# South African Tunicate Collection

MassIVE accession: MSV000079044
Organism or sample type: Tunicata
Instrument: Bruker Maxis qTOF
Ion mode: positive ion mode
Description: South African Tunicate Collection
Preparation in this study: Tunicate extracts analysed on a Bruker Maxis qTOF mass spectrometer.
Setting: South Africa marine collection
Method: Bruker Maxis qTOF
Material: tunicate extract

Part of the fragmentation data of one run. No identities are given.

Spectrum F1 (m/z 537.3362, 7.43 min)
Big peaks [25-100%] | 537.337,374.291
Mid-size peaks [5-25%] | 333.168,331.219,270.214,337.106,217.086,106.054,327.081,171.064,269.206,317.159,375.286,213.132,315.190,285.176,535.246,329.157,307.090
Small peaks [0-5%] | 315.147

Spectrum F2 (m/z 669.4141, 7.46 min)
Big peaks [25-100%] | 669.418
Mid-size peaks [5-25%] | 421.228,337.104,365.137,357.149,666.441,506.506,327.068,522.206,469.338,314.310,479.193
Small peaks [0-5%] | 666.385,375.216,355.187,339.113

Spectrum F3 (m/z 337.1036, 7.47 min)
Big peaks [25-100%] | 337.105
Mid-size peaks [5-25%] | 335.122,335.181,335.223,322.304,250.290
Small peaks [0-5%] | 277.182,149.020,163.118,319.262,135.119,159.107,334.171,225.070,296.045,318.277

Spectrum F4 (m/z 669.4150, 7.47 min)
Big peaks [25-100%] | 669.415
Mid-size peaks [5-25%] | 337.097,365.140,665.457,632.728,647.582,134.978,407.188,403.153,338.102,184.079,405.262,389.190,357.186,494.340,411.235
Small peaks [0-5%] | 333.171,377.133,423.241

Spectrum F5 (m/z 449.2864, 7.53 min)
Big peaks [25-100%] | 449.287
Mid-size peaks [5-25%] | 217.155,235.167,269.210,215.090,418.353,301.173,152.036,281.250,189.101,434.699,186.087,358.223
Small peaks [0-5%] | 219.131,343.243,193.160,195.179,409.164,214.215,171.076,258.163,193.122,212.163,257.153

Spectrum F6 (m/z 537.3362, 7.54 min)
Big peaks [25-100%] | 537.341
Mid-size peaks [5-25%] | 301.146,281.250
Small peaks [0-5%] | 317.155,235.168,374.292,269.208,171.069,279.231,261.122,241.094,106.052,299.149,425.220,309.191,375.302,301.179,503.269,315.177,303.141,317.216,121.067,279.193,109.097,193.176,96.941,280.224,241.198,277.189,186.088,111.040,156.072,307.249,495.235,333.175,222.153

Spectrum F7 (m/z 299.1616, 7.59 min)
Big peaks [25-100%] | 299.163
Small peaks [0-5%] | 282.272,297.253,240.274,279.247,297.208,95.086,257.150,115.054,191.186,216.089,148.921,221.134,192.196,275.165,280.303,237.095,225.100,109.099,205.065,253.106,173.102,211.106,283.212,261.230

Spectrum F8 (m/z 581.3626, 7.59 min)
Big peaks [25-100%] | 581.365
Mid-size peaks [5-25%] | 301.140,307.219,305.245
Small peaks [0-5%] | 214.115,305.213,325.168,303.150,309.231,302.147,331.167,299.164,219.759,300.166,418.315,400.308,301.266,571.257,320.230,333.180,303.207,307.260,365.124,231.044,269.206,337.110,464.219,302.237,372.315,519.340

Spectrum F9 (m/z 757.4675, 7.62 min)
Big peaks [25-100%] | 757.473
Mid-size peaks [5-25%] | 184.073,421.232,365.143,378.143,411.147
Small peaks [0-5%] | 381.189,753.543

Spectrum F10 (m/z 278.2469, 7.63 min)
Big peaks [25-100%] | 149.024,278.248
Mid-size peaks [5-25%] | 161.094,150.026,276.167,175.114,218.142
Small peaks [0-5%] | 149.135,117.068,167.039,123.089,97.104,221.120,67.931,149.098,187.047,170.039,135.087,194.167,245.136,111.120,217.122,276.243,203.107,259.191,165.131,261.190,189.160,122.103,161.135

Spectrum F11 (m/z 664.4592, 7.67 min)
Big peaks [25-100%] | 664.464
Mid-size peaks [5-25%] | 233.189,333.165,395.194,191.105,523.817,337.104,350.681,645.359,316.122,379.689,384.939,137.138,365.134,482.371,594.361,433.182,277.217,164.919,366.135,597.357,147.083,598.324

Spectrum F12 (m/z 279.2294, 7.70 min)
Big peaks [25-100%] | 149.024
Mid-size peaks [5-25%] | 279.228,277.217,205.084,150.027,277.160,261.227
Small peaks [0-5%] | 277.256,149.135,137.100,263.199,109.102,167.033,263.229
